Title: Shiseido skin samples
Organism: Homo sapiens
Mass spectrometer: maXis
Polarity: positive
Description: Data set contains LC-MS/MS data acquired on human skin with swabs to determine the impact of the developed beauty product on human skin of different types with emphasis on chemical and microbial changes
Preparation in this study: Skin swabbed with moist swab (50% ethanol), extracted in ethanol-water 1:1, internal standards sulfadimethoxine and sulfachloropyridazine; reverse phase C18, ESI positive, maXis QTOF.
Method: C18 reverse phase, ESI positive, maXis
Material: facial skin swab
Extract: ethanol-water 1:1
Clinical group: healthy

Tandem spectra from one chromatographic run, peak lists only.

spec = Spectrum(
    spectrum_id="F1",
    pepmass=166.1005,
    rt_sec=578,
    ms2={80.9490: 196, 124.0896: 314, 125.0663: 202, 125.0798: 196, 138.1140: 263, 139.0817: 208, 148.0840: 238, 166.0979: 999}
)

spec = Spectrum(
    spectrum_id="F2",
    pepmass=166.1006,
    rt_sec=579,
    ms2={150.0633: 264, 166.0972: 999}
)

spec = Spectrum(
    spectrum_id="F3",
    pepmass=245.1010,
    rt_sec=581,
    ms2={107.9649: 470, 124.0867: 143, 150.9321: 73, 164.1498: 182, 175.9506: 158, 176.0665: 130, 176.9397: 72, 177.0735: 122, 205.1062: 182, 243.2507: 83, 245.0979: 999}
)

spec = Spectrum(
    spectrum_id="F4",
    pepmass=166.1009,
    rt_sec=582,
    ms2={80.9478: 195, 124.0876: 184, 125.0800: 304, 125.1055: 218, 166.0973: 999}
)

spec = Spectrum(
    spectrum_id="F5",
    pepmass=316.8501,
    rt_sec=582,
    ms2={190.9019: 175, 287.1347: 63, 303.1565: 56, 314.3609: 63, 315.1819: 999}
)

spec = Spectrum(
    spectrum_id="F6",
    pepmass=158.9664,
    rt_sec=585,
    ms2={90.9781: 999}
)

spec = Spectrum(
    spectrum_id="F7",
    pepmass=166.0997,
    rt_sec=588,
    ms2={124.0963: 282, 125.0815: 236, 126.1048: 76, 126.9477: 72, 166.0988: 999}
)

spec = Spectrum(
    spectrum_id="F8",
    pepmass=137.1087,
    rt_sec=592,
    ms2={97.0748: 173, 137.1071: 999}
)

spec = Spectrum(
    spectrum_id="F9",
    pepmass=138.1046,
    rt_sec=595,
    ms2={137.1092: 252, 138.0627: 135, 138.1041: 999}
)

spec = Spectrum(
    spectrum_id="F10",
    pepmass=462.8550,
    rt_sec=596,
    ms2={90.9768: 324, 158.9648: 478, 175.0407: 110, 226.9548: 999, 227.9620: 160, 269.9923: 127, 288.1387: 135, 294.9325: 189, 295.9362: 179, 325.0306: 129, 346.8207: 102, 358.8328: 102, 402.0117: 116, 414.8185: 175}
)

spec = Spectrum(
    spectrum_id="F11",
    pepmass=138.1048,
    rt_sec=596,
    ms2={80.9465: 148, 97.0766: 83, 98.0587: 183, 121.0781: 67, 122.0596: 86, 138.1034: 999}
)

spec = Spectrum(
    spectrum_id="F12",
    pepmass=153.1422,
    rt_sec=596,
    ms2={109.0812: 155, 110.0677: 36, 115.9624: 79, 133.9760: 92, 153.1384: 999}
)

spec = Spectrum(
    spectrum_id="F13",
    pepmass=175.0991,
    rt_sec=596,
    ms2={118.0669: 999, 159.1012: 962}
)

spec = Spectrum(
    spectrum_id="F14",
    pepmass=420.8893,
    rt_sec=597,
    ms2={82.9394: 178, 146.9993: 180, 216.9237: 968, 218.9212: 125, 222.9053: 160, 226.9532: 999, 299.0378: 277, 308.9060: 170, 351.2263: 212, 419.1565: 128}
)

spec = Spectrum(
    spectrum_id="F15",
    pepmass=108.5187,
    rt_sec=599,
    ms2={87.0057: 233, 87.8826: 121, 87.9482: 154, 89.9634: 225, 90.9496: 303, 95.0310: 167, 96.0035: 149, 97.0203: 288, 98.0118: 999, 98.8614: 40, 101.0104: 377, 104.0163: 230, 106.0126: 195, 107.0007: 220}
)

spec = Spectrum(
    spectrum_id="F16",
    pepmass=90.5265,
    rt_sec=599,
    ms2={79.0174: 257, 88.0236: 999}
)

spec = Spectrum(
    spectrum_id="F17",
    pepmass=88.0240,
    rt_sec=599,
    ms2={78.0401: 982, 79.0190: 726, 88.0236: 999}
)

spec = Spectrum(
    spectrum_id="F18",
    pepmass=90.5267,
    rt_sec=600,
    ms2={79.0190: 156, 87.0030: 180, 88.0235: 999, 89.0207: 96}
)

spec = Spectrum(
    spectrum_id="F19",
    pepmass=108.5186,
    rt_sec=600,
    ms2={79.0185: 192, 87.0039: 999, 88.0035: 208, 88.0218: 300, 89.9592: 160, 90.9487: 543, 90.9996: 24, 95.0123: 284, 96.0014: 126, 99.0895: 56, 105.0206: 258, 106.0150: 216}
)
